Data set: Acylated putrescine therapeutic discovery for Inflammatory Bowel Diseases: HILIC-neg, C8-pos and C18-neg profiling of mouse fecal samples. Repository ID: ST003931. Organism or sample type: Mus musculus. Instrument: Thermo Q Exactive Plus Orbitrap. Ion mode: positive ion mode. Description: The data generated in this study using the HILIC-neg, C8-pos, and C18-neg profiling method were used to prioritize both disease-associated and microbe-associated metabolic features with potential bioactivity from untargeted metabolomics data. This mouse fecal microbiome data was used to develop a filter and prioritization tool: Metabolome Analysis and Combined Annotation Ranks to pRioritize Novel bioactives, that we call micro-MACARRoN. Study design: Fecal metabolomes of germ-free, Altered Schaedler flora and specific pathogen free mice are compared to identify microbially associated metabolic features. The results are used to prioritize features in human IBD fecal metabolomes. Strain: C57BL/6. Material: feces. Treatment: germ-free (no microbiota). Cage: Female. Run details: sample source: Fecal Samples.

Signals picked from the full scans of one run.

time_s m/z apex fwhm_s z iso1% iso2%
240 525.307 3.2e5 3 1 26 -
240 331.188 3.0e5 3 - - -
241 946.528 1.2e6 3 1 55 18
241 419.298 1.0e6 4 2 50 -
241 463.324 9.8e5 3 2 51 -
241 397.285 8.6e5 3 2 46 -
241 507.350 4.3e5 3 2 61 -
241 410.324 4.1e5 10 1 28 -
241 346.331 3.4e5 3 1 27 -
241 346.312 3.2e5 6 1 20 -
241 291.195 3.1e5 5 - - -
241 820.562 2.3e5 4 1 61 -
241 388.342 4.4e5 11 1 31 -
241 776.536 4.1e5 3 1 41 -
241 388.771 3.0e5 3 - - -
241 968.510 2.7e5 4 1 55 -
241 441.311 1.0e6 3 2 52 -
241 485.337 7.3e5 3 2 50 -
242 284.294 9.3e5 4 1 21 -
242 384.394 2.8e5 5 - - -
242 337.235 5.6e5 3 1 18 -
242 438.319 5.2e5 6 1 25 -
242 313.143 6.2e5 5 1 21 -
242 242.284 4.7e5 5 1 24 -
242 409.342 2.6e5 3 1 32 -
243 391.245 8.8e5 5 1 26 -
243 223.063 6.3e5 5 - - -
243 267.195 3.4e5 17 - - -
243 281.157 3.2e5 4 1 16 -
243 318.300 2.5e5 5 - - -
243 288.253 4.5e5 4 - - -
243 344.315 3.4e5 9 - - -
243 297.082 3.2e5 5 - - -
243 647.509 9.6e5 3 1 37 12
243 669.490 2.7e5 3 1 37 -
243 266.211 2.2e5 7 - - -
244 228.268 6.0e5 7 1 17 -
244 414.321 5.1e5 4 1 29 -
244 692.401 2.6e5 7 1 44 -
244 453.368 4.9e5 4 1 33 -
244 302.144 4.0e5 5 - - -
244 411.283 3.3e5 4 2 44 -
244 315.194 2.5e5 5 - - -
244 259.190 7.4e5 5 1 14 -
244 406.293 2.3e5 5 - - -
245 660.340 4.8e5 3 1 35 -
245 521.348 3.5e5 4 1 20 -
245 433.296 2.5e5 4 - - -
245 420.332 2.3e5 6 - - -
245 702.407 2.7e5 3 1 40 -
245 311.126 2.6e5 5 - - -
245 374.326 9.1e5 3 1 25 -
245 408.309 4.8e5 14 1 28 -
245 384.311 2.9e5 8 1 26 -
245 369.262 2.9e5 10 - - -
245 413.374 2.6e5 3 1 31 -
245 298.347 2.6e5 3 1 20 -
246 353.268 1.3e6 5 1 24 -
246 382.280 1.1e6 4 2 38 -
246 373.766 1.0e6 3 2 43 -
246 352.321 5.2e5 7 1 21 -
246 790.552 4.5e5 4 1 40 18
246 244.227 3.4e5 5 1 14 -
246 386.326 3.3e5 11 - - -
246 395.780 3.0e5 5 2 56 -
246 570.327 2.2e5 3 1 37 -
246 470.332 1.3e6 3 1 17 -
246 514.359 8.6e5 3 2 50 -
246 404.292 7.9e5 3 2 45 -
246 293.210 5.9e5 17 - - -
246 536.371 5.1e5 3 2 52 -
246 269.247 4.0e5 5 1 17 -
246 476.358 3.3e5 6 1 30 -
246 834.578 2.8e5 3 1 40 -
246 315.156 2.3e5 5 - - -
246 448.319 1.3e6 4 2 51 -
246 426.306 1.2e6 4 2 44 -
246 492.345 1.1e6 4 2 55 -
246 298.274 5.6e5 4 1 24 -
246 280.263 3.4e5 6 1 20 -
246 382.316 2.4e5 4 - - -
247 426.342 3.3e5 4 - - -
247 470.368 3.1e5 3 - - -
247 470.834 6.4e5 4 - - -
247 514.394 2.5e5 3 1 37 -
247 558.420 2.3e5 4 1 29 -
247 256.227 6.0e5 8 1 16 -
247 316.194 4.4e5 5 1 18 -
247 222.182 3.4e5 4 - - -
247 321.149 2.8e5 5 - - -
247 324.251 2.7e5 8 1 19 -
247 343.131 2.6e5 6 1 19 -
248 525.387 1.3e6 5 1 30 6
248 247.169 4.5e5 5 - - -
248 325.226 4.4e5 4 1 28 -
248 594.327 3.9e5 6 1 31 -
248 561.458 2.8e5 4 1 28 -
248 320.256 2.4e5 6 - - -
248 332.316 1.3e6 7 1 21 -
248 272.294 8.7e5 8 1 20 -
